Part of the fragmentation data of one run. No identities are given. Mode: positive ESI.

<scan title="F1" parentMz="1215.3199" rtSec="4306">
<mz>608.701 607.709 606.691 609.701 606.026 591.902 610.738 768.852</mz>
<int>100 97 75 75 8 5 5 3</int>
</scan>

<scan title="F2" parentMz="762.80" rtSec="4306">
<mz>184.073 185.076 95.085 123.117 744.791 478.491 109.100 155.117 670.477 211.849</mz>
<int>100 7 5 5 3 3 3 3 3 3</int>
</scan>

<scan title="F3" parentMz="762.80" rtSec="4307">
<mz>745.886 727.873 744.977 325.200 709.943 283.258 367.281 409.497 184.063 255.317 339.370 269.233 395.467 465.374 227.269 353.397 451.524 535.676</mz>
<int>100 45 40 8 6 6 5 5 5 5 4 4 4 4 4 3 3 3</int>
</scan>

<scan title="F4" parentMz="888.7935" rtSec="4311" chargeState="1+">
<mz>590.571 872.857 589.621 604.585 603.602 618.611 616.583 592.568 576.564 602.585 578.563 591.567 575.586 617.601 615.577 854.819 564.571 601.599</mz>
<int>100 63 53 50 24 23 19 19 18 15 11 10 10 9 9 8 8 7</int>
</scan>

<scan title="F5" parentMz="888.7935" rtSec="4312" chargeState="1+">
<mz>589.554 603.545 871.763 591.501 617.525 615.571 575.515 601.591 577.535 563.508 853.800 629.580 587.593 561.503</mz>
<int>100 51 48 22 21 19 19 14 13 10 6 5 5 4</int>
</scan>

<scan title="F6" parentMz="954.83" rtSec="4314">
<mz>937.928 937.086 654.640 655.632 604.606 605.602 653.679 603.632 936.326 919.942 630.648</mz>
<int>100 40 32 29 25 19 12 11 6 5 3</int>
</scan>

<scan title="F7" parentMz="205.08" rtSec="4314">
<mz>149.133 101.089</mz>
<int>100 50</int>
</scan>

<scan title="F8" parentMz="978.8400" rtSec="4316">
<mz>961.952 679.636 629.638 653.653 631.712 651.662 609.794 608.794 655.664 943.940 603.630 633.687 627.686 681.690 632.706 657.702</mz>
<int>100 29 21 15 10 10 9 7 7 7 6 5 5 4 4 3</int>
</scan>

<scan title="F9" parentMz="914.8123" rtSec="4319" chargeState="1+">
<mz>897.805 615.582 641.597 591.590 577.569 601.571 603.592 879.840 617.597 629.610 627.599 589.568 643.590 563.551 613.606 565.561 587.550</mz>
<int>100 55 22 21 20 20 17 16 14 12 11 11 6 6 5 4 4</int>
</scan>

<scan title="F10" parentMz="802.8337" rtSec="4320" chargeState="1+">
<mz>785.838 784.928 767.873 746.839 784.042 767.060</mz>
<int>100 30 11 6 4 4</int>
</scan>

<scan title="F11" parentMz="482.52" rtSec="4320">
<mz>338.377 426.466 328.357 300.325 394.440 282.315 370.403 408.456 356.388</mz>
<int>100 87 66 48 25 13 11 11 9</int>
</scan>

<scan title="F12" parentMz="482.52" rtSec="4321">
<mz>426.500 338.414 300.344 394.483 370.428 356.404 408.475 412.494</mz>
<int>100 98 65 45 15 11 11 5</int>
</scan>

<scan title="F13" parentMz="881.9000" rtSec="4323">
<mz>599.616 625.618 600.605 864.014 825.886 626.599 577.605 581.601 580.634 864.952 582.630 579.638 578.613 607.639 624.658 627.712 603.711 606.666</mz>
<int>100 48 31 21 21 16 14 14 12 9 8 8 8 6 6 6 5 5</int>
</scan>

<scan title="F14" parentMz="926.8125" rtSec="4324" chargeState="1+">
<mz>605.570 909.824 625.556 627.568 603.626 653.590 579.540 287.240 891.803 577.555 269.238</mz>
<int>100 65 25 19 8 8 7 7 4 4 4</int>
</scan>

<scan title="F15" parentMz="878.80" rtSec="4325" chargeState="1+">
<mz>579.509 578.610 605.569 577.696 604.605 861.845 603.596 607.561 606.555 550.532 576.761 551.597 861.123</mz>
<int>100 95 43 35 35 26 9 7 5 5 4 4 3</int>
</scan>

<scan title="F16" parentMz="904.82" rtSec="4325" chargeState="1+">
<mz>604.678 605.602 603.712 887.950 887.156 633.677 632.679 577.604 576.651 606.422</mz>
<int>100 98 32 30 5 4 4 3 3 3</int>
</scan>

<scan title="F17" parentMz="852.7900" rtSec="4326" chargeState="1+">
<mz>579.554 578.617 553.536 552.603 551.659 577.625 835.835 607.621 550.610 606.631 580.477 581.562 524.548 525.539 549.557</mz>
<int>100 85 57 56 28 23 17 12 9 7 6 5 4 4 3</int>
</scan>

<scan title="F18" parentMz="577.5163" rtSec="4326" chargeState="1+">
<mz>95.085 109.101 97.101 121.101 135.117 123.117 93.069 149.132 107.085 577.517 111.116 137.132 265.252 247.241 151.148 163.148 165.164 239.236</mz>
<int>100 62 39 36 34 28 19 16 14 13 13 10 9 7 6 6 5 5</int>
</scan>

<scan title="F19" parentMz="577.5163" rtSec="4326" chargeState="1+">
<mz>265.285 239.259 313.284 247.298 321.324 503.519 135.106 151.145 149.150 137.138 123.137 221.229 559.672 121.122 237.289</mz>
<int>100 42 25 23 18 13 11 8 8 7 6 6 4 4 4</int>
</scan>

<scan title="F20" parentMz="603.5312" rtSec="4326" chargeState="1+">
<mz>603.533 95.085 265.252 135.117 121.101 109.101 97.101 149.132 247.242 111.116 123.116 107.085 93.069 163.148 165.163 137.132 151.148 153.127</mz>
<int>100 37 30 28 26 25 19 14 13 11 10 8 7 6 6 5 4 3</int>
</scan>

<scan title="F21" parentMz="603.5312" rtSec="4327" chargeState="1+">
<mz>265.286 339.307 247.271 321.323 529.575 135.123 149.139 585.684 547.591 151.181 163.175</mz>
<int>100 27 24 22 19 9 8 5 4 4 4</int>
</scan>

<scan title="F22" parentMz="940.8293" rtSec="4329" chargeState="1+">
<mz>923.866 641.602 591.609 603.619 639.648 627.628 653.616 905.873 617.628 667.652 647.662 655.624 589.609</mz>
<int>100 36 25 15 14 11 10 9 9 8 6 5 4</int>
</scan>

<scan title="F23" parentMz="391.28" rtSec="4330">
<mz>149.006 279.140 113.110 167.022 261.016 373.412</mz>
<int>100 93 27 18 14 4</int>
</scan>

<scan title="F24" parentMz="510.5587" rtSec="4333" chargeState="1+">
<mz>272.321 356.415 340.411 339.421 454.538 282.353 300.360</mz>
<int>100 33 16 7 6 5 3</int>
</scan>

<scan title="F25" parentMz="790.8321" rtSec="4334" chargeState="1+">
<mz>755.864 773.895 737.880 772.972 605.617</mz>
<int>100 24 12 10 5</int>
</scan>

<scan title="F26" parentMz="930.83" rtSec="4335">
<mz>913.880 630.649 631.615 604.580 605.580 603.599 629.638 913.001 602.587 895.870 633.602 632.612 657.640 656.625 601.619 628.637 606.590 578.562</mz>
<int>100 69 65 30 27 26 24 23 17 13 13 13 7 6 6 5 5 5</int>
</scan>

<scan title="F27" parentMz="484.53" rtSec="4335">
<mz>358.394 357.391 329.360 330.363 356.388 339.380 328.356 340.382</mz>
<int>100 73 36 36 10 8 8 5</int>
</scan>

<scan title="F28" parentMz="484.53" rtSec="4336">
<mz>466.446 338.415 409.673 467.482 426.276 331.753 448.429 412.422 370.284 399.667 218.115 394.712 452.528 424.468 440.450 232.289 314.357 219.255</mz>
<int>100 52 35 27 26 25 21 21 16 16 16 16 16 14 13 13 12 11</int>
</scan>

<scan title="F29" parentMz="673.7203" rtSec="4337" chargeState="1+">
<mz>655.707 673.729 519.623 477.501 561.595 547.536 505.522 463.515 589.602 533.526 151.105 603.715 435.477 617.688 379.301 407.413 491.592 393.455</mz>
<int>100 39 14 12 12 12 12 12 11 11 11 10 10 10 9 9 9 9</int>
</scan>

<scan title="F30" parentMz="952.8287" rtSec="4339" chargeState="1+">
<mz>605.601 935.838 633.648 651.588 653.609 631.656 629.598 313.266 679.649 603.601 917.907 625.541</mz>
<int>100 50 21 19 15 10 8 6 5 4 3 3</int>
</scan>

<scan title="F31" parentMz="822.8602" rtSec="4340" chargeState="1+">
<mz>549.517 551.580 804.919 523.442 577.572 757.967 769.891 787.949 805.930 739.931 650.830 715.878 753.961 734.930 772.005 563.478 521.663 787.325</mz>
<int>100 84 76 59 53 49 41 33 26 18 17 16 14 12 10 10 9 8</int>
</scan>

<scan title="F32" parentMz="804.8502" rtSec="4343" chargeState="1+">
<mz>787.826 769.837 786.934 786.045 283.168 381.318 325.353 353.278 339.360 311.280 255.194 751.683 493.392 269.207 367.399 437.275 395.367 297.215</mz>
<int>100 39 37 9 6 6 5 5 5 5 5 5 5 5 4 4 4 4</int>
</scan>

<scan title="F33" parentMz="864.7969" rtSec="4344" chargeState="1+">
<mz>592.607 566.562 578.603 591.693 565.603 564.595 577.618 552.586 606.623 848.897 563.593 580.586 551.578 605.653 848.066 538.569 579.580 594.582</mz>
<int>100 90 75 50 47 37 34 26 25 21 19 18 14 11 11 9 8 7</int>
</scan>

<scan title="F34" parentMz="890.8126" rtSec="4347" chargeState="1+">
<mz>592.592 591.669 578.585 618.616 874.913 604.622 577.630 606.609 590.627 617.612 603.603 564.545 605.617 589.646 563.576 632.720 874.222 620.645</mz>
<int>100 55 42 33 29 29 23 19 16 14 13 11 9 8 7 5 5 5</int>
</scan>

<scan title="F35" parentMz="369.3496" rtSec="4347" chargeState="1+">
<mz>369.351 147.117 161.132 135.117 109.101 243.210 175.148 95.085 149.132 259.241 215.179 257.226 189.163 203.179 123.117 233.226 229.194 121.101</mz>
<int>100 20 17 14 10 8 8 8 8 7 7 6 6 5 5 5 4 4</int>
</scan>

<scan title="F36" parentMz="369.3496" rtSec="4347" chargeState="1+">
<mz>243.242 161.124 233.244 257.265 287.265 259.293 203.197 135.167 189.195 147.118 229.241 215.176 273.286 175.148 149.141 219.215 313.318 247.246</mz>
<int>100 65 57 55 54 49 49 48 46 43 39 38 37 30 28 25 24 21</int>
</scan>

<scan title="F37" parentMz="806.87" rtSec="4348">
<mz>789.933 771.931 789.089 753.882 731.864 771.025 787.996</mz>
<int>100 79 29 26 7 6 6</int>
</scan>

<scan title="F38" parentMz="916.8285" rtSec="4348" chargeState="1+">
<mz>617.607 603.602 899.864 631.618 589.592 591.589 643.643 629.626 645.755 615.677 577.575 619.595 881.909</mz>
<int>100 57 38 14 14 7 7 5 4 4 4 3 3</int>
</scan>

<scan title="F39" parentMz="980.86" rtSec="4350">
<mz>963.947 681.673 631.682 653.644 603.640 945.958 655.656 629.698 707.695 679.718 657.670</mz>
<int>100 28 25 20 7 7 6 6 4 3 3</int>
</scan>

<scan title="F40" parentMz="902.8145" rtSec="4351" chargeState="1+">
<mz>579.573 603.583 885.836 601.606 629.604 605.600 867.853 551.573 577.615 631.633 289.231 575.632 271.256</mz>
<int>100 78 62 42 36 23 17 12 9 9 6 5 3</int>
</scan>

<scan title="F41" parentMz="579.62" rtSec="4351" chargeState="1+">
<mz>562.787</mz>
<int>100</int>
</scan>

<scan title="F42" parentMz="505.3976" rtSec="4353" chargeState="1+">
<mz>281.331 393.356 469.509 431.529 486.970 497.251 283.087 417.351 389.380 364.441 111.066 336.738 225.078 445.279 446.381 429.315 494.103 447.543</mz>
<int>100 99 92 87 69 66 58 58 54 52 49 47 46 45 45 44 41 39</int>
</scan>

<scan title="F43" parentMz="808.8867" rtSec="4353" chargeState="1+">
<mz>790.858 773.863 772.911 753.689 791.842</mz>
<int>100 18 13 9 8</int>
</scan>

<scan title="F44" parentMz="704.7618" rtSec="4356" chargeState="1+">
<mz>687.748 340.365 686.751 284.322 380.358 669.866 320.224 668.791 326.346 338.404 362.407</mz>
<int>100 59 50 49 31 11 8 5 4 4 3</int>
</scan>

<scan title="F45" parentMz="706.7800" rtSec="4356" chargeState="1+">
<mz>689.775 689.023 356.413 688.285 328.345 300.311 671.761 341.349 342.350</mz>
<int>100 24 12 7 7 3 3 3 3</int>
</scan>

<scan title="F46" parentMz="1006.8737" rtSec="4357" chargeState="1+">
<mz>989.880 707.617 657.640 659.634 679.595 603.580 655.585 651.578 971.883 631.591 653.588 681.601 661.645 683.635 705.635 627.567 733.723</mz>
<int>100 23 11 10 9 7 7 6 6 5 5 4 4 4 3 3 3</int>
</scan>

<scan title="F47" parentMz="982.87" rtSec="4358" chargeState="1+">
<mz>965.992 965.375 681.660 655.646 633.688 683.678 632.663 654.682 682.681 680.655 947.997 661.696 660.693 635.651 631.632 659.679 657.678 634.665</mz>
<int>100 17 11 9 9 9 9 8 7 7 6 5 5 5 5 4 4 4</int>
</scan>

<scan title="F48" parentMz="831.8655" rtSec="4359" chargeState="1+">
<mz>813.895 814.887 795.873 796.918 184.035 775.809 787.855</mz>
<int>100 18 16 6 5 4 3</int>
</scan>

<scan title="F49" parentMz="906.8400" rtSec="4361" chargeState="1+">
<mz>607.615 606.688 605.735 578.648 604.760 579.619 889.997 633.693 632.727 577.657 603.700 889.289 631.701 661.708 635.694 550.594 634.698 660.753</mz>
<int>100 95 65 38 37 36 34 27 23 13 10 6 6 5 4 4 3 3</int>
</scan>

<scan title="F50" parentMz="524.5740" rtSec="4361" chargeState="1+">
<mz>282.315 524.576 436.487 286.310 352.393 268.299 394.440</mz>
<int>100 29 19 5 5 4 4</int>
</scan>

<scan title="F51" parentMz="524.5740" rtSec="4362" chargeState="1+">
<mz>436.536 286.357 272.333 310.356 300.321 454.556 370.445</mz>
<int>100 20 10 8 7 4 4</int>
</scan>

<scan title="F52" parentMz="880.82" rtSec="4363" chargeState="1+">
<mz>579.662 607.610 581.556 578.719 580.604 606.675 577.709 863.897 605.714 552.607 553.602 551.523 863.053 635.657</mz>
<int>100 84 78 77 73 65 22 19 18 14 12 7 5 4</int>
</scan>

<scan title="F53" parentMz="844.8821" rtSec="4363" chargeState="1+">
<mz>828.963 828.027 810.067 811.031 789.875 537.745 561.579 577.572 812.029 786.046 791.985 787.840 593.388 257.207 813.949 799.923 818.106 590.703</mz>
<int>100 92 24 17 10 10 9 6 5 5 5 5 4 4 4 3 3 3</int>
</scan>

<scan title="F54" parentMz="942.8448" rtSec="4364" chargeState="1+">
<mz>925.869 641.660 605.627 643.646 591.615 907.943 629.623 655.663 669.660 619.670 615.642 593.576 924.152 617.650 657.689 631.656 645.648 627.606</mz>
<int>100 37 34 33 18 16 12 10 10 8 6 6 4 4 4 4 4 3</int>
</scan>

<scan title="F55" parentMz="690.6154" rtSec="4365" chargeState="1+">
<mz>109.101 665.210 328.033 559.306 659.103 102.127 180.103 225.900 119.052</mz>
<int>100 87 86 78 76 71 68 68 63</int>
</scan>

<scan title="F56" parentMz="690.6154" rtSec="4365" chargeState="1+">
<mz>369.347 673.723 672.719 340.389</mz>
<int>100 25 14 3</int>
</scan>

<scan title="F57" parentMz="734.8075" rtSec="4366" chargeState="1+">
<mz>717.800 716.969 536.662 370.380 300.325 715.691 184.066 646.723</mz>
<int>100 25 8 5 4 4 3 3</int>
</scan>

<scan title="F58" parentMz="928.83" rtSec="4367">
<mz>607.570 911.873 627.542 605.581 911.251 287.186 629.544 579.495 341.290 269.213 655.559 909.968 893.888</mz>
<int>100 49 47 22 15 10 10 8 5 5 4 4 4</int>
</scan>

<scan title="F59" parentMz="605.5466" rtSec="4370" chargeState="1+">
<mz>605.549 95.085 109.101 97.101 135.117 121.101 265.252 123.117 111.116 149.132 247.241 137.132 267.268 107.085 93.069 165.163 163.148 293.283</mz>
<int>100 34 25 18 14 14 13 13 10 8 7 6 6 4 4 3 3 3</int>
</scan>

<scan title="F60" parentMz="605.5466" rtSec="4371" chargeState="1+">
<mz>265.263 267.283 293.324 321.348 247.263 341.350 531.594 266.285 149.154 135.115 151.133 239.279 349.349 351.387 587.704 137.122 339.340 165.169</mz>
<int>100 33 30 28 28 27 21 19 12 10 10 10 9 9 9 7 7 7</int>
</scan>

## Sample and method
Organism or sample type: Homo sapiens
Acquired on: LTQ Orbitrap Velos
Extract: MPLEx chloroform phase (lipids)
Method: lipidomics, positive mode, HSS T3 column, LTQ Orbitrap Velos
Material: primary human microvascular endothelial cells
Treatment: icMERS-CoV infection
Time: 48 h
Project: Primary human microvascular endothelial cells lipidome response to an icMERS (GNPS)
